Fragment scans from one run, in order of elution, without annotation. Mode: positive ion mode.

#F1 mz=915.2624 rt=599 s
207.0311 6
221.0852 3
223.0624 12
266.9976 13
281.0500 36
282.0499 5
297.0833 13
341.0163 28
342.0179 3
355.0693 98
356.0711 14
371.1000 100
372.1026 13
415.0329 3
429.0869 47
430.0894 9
445.1185 45
446.1187 10
503.1056 13
519.1345 6
915.2611 98

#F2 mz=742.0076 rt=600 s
576.8481 1
577.8511 25
659.9296 10
742.0074 100

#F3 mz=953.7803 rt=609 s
88.1142 7
223.0650 6
281.0579 4
282.0497 7
341.0048 13
355.0702 21
356.0723 11
356.0899 5
357.0685 6
371.1012 22
372.1057 8
373.0921 9
429.0924 13
430.0959 4
445.1241 13
446.1258 10
594.2787 7
621.2831 11
622.2941 37
805.7151 9
818.4960 4
825.7086 4
846.5486 100
852.7296 12
863.5449 5
864.5607 6
868.6643 4
876.5898 18
888.6343 10
893.6542 8
894.5897 4
906.6288 19
906.6695 9
917.5925 6
918.8160 4
936.6896 18

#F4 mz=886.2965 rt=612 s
580.8284 5
581.8356 54
582.8375 5
612.8845 2
613.8904 29
614.8931 2
886.2948 100

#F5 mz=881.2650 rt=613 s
205.0911 1
574.7827 2
575.8044 1
576.8071 19
577.7694 1
577.8068 17
578.8109 8
579.8237 3
579.8431 7
580.8329 10
581.8298 4
608.8627 2
608.8834 1
609.8480 5
609.8742 3
609.8834 1
610.8527 6
610.8863 4
611.8884 4
612.8846 2
612.9283 2
613.9001 2
821.7808 3
877.7035 5
877.7388 4
878.4598 1
881.2594 100

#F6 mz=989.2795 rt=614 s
147.0654 2
221.0844 5
223.0659 6
267.0016 9
281.0474 12
281.0610 6
282.0534 2
295.0932 7
341.0138 11
341.0247 3
355.0665 52
356.0710 10
371.1002 41
372.0966 12
372.1264 4
429.0912 32
430.0838 10
445.1048 14
445.1251 31
503.1155 10
519.1356 10
864.5410 7
894.4828 6
904.7454 25
904.7718 9
904.8058 4
907.2762 6
908.5099 17
908.5563 3
954.8043 3
959.6120 3
989.2768 100

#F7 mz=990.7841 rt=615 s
223.0640 3
266.9985 4
281.0499 7
282.0404 2
283.0522 4
297.0847 3
341.0131 4
341.0245 3
342.0185 3
355.0717 23
356.0704 17
357.0702 7
371.1076 21
372.1042 9
373.0936 3
373.1190 3
374.0988 1
429.0673 1
429.0869 10
430.0917 9
431.0913 2
445.1049 2
445.1207 7
446.1233 7
447.1165 8
503.1128 2
504.1022 1
519.1237 4
878.7108 3
895.4983 2
905.7545 7
909.5372 5
939.0776 1
955.6484 2
955.8271 4
990.7802 100

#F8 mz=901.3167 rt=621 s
579.5195 1
595.8500 2
596.8575 32
597.8622 18
598.8676 1
602.5211 1
604.5342 1
612.8831 16
613.8917 11
614.9020 1
901.3165 100

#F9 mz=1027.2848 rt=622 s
127.0999 9
128.0742 3
197.1017 3
207.0332 3
223.0635 2
281.0424 9
341.0167 14
342.0118 3
343.0128 3
355.0698 20
356.0659 11
371.1000 23
372.1012 4
373.0854 4
429.0794 4
429.0985 6
430.0819 6
445.1178 12
446.1205 7
613.8953 4
880.7321 3
920.2969 5
921.2755 2
921.2935 11
921.3474 3
923.3351 3
924.3174 3
925.3304 3
926.3030 10
926.3577 6
942.7829 3
967.4819 2
974.2317 15
991.6402 2
1024.4004 2
1027.2843 100

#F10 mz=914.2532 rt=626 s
608.8594 14
609.8646 94
610.8711 100
611.8770 84
612.8836 58
613.8898 26
614.8948 4
911.4044 3

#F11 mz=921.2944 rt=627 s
611.8777 1
612.8831 1
613.8895 2
614.8943 7
615.8973 12
616.9008 11
632.8496 1
633.8582 1
918.3572 1
921.2988 100

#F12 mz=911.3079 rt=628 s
605.8455 1
606.8482 16
607.8530 21
608.8595 18
609.8656 16
610.8716 11
611.8790 9
612.8832 5
613.8889 2
911.3101 100

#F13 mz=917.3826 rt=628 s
611.8798 18
612.8847 100
613.8914 76
614.8958 12

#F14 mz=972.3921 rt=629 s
71.0615 2
74.0969 3
74.1009 2
623.2988 9
763.4820 3
829.7161 4
846.5588 4
847.5217 3
847.5599 25
877.5630 9
907.6146 2
907.6614 2
912.5409 10
912.6987 5
912.8458 1
914.2429 6
922.3264 2
923.3063 6
937.6426 4
937.6608 1
937.6924 6
937.7312 2
955.8168 4
972.3944 100

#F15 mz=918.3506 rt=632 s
612.8847 12
613.8901 80
614.8959 13
918.3486 100

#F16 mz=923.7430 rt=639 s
634.8568 1
863.5980 1
921.3640 1
923.7438 100

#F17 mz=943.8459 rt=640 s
59.0628 3
607.8445 7
608.8674 6
609.8618 6
610.8618 3
610.8928 2
611.8751 2
611.9113 1
612.8803 3
613.8674 1
638.8848 1
638.9143 1
639.9085 14
640.9112 15
641.9146 9
641.9465 3
642.9242 12
643.9310 6
644.9313 3
645.9595 1
861.7433 1
861.7837 1
883.5507 1
883.8388 1
913.6184 1
940.8225 1
941.3096 1
941.3869 1
943.8442 100

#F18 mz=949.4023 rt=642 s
612.8825 14
613.8879 9
643.9312 2
644.9365 29
645.9455 16
646.9559 1
949.3985 100

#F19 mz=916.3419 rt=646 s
601.5157 1
603.5266 2
610.8715 3
611.8766 32
612.8831 32
613.8908 13
617.5468 5
619.5623 1
631.5642 1
643.5555 1
749.4645 1
821.4724 2
857.7631 4
858.7557 9
899.7859 1
916.3383 100

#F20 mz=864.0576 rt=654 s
563.5123 38
564.5413 5
579.5359 100
591.5231 5
591.5781 15
592.5139 10
592.5545 29
593.5140 24
762.5748 17
828.7364 12
828.8217 23
846.7920 88
846.8541 23
864.0577 18

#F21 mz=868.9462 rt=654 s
579.5319 47
580.5345 94
581.5369 100

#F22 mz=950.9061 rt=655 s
101.1084 1
102.0910 1
102.1284 18
411.3564 1
579.5319 4
950.8964 100

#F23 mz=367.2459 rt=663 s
88.1132 100
89.1162 36

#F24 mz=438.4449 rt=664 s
88.1150 70
89.0568 12
102.1276 11
217.0484 15
218.0617 26
219.0768 4
256.9690 16
261.0406 20
262.0502 47
280.0613 17
351.2032 9
355.1115 5
377.1228 48
378.1278 100
378.2255 19
397.2925 26
421.3257 15
421.3484 51

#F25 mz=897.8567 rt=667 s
579.5328 2
580.5337 7
581.5377 13
582.5412 10
607.5683 3
608.5654 14
609.5688 27
610.5714 24
897.8552 100

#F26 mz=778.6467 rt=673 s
116.1430 3
193.0137 4
209.0114 3
221.0468 19
237.0422 4
461.2940 6
473.3275 27
489.3192 4
491.3360 3
579.5381 6
713.5708 5
725.6035 13
743.6189 100
760.6462 5
761.6279 12
778.6512 94

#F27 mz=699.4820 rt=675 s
429.3036 1
579.5359 16
601.5159 20
699.4892 100

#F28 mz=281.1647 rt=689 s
121.0289 4
122.0320 4
123.0345 3
149.0232 57
150.0265 79
151.0283 100
205.0855 3
206.0893 7
207.0919 18
281.1654 24

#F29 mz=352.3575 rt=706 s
74.0976 80
352.3566 100

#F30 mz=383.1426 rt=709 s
301.1407 100
383.1448 11

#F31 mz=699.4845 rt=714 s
429.3051 1
579.5330 16
601.5147 21
699.4886 100

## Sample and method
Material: lipid standards
Run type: standard
Method: QTOF positive mode
Data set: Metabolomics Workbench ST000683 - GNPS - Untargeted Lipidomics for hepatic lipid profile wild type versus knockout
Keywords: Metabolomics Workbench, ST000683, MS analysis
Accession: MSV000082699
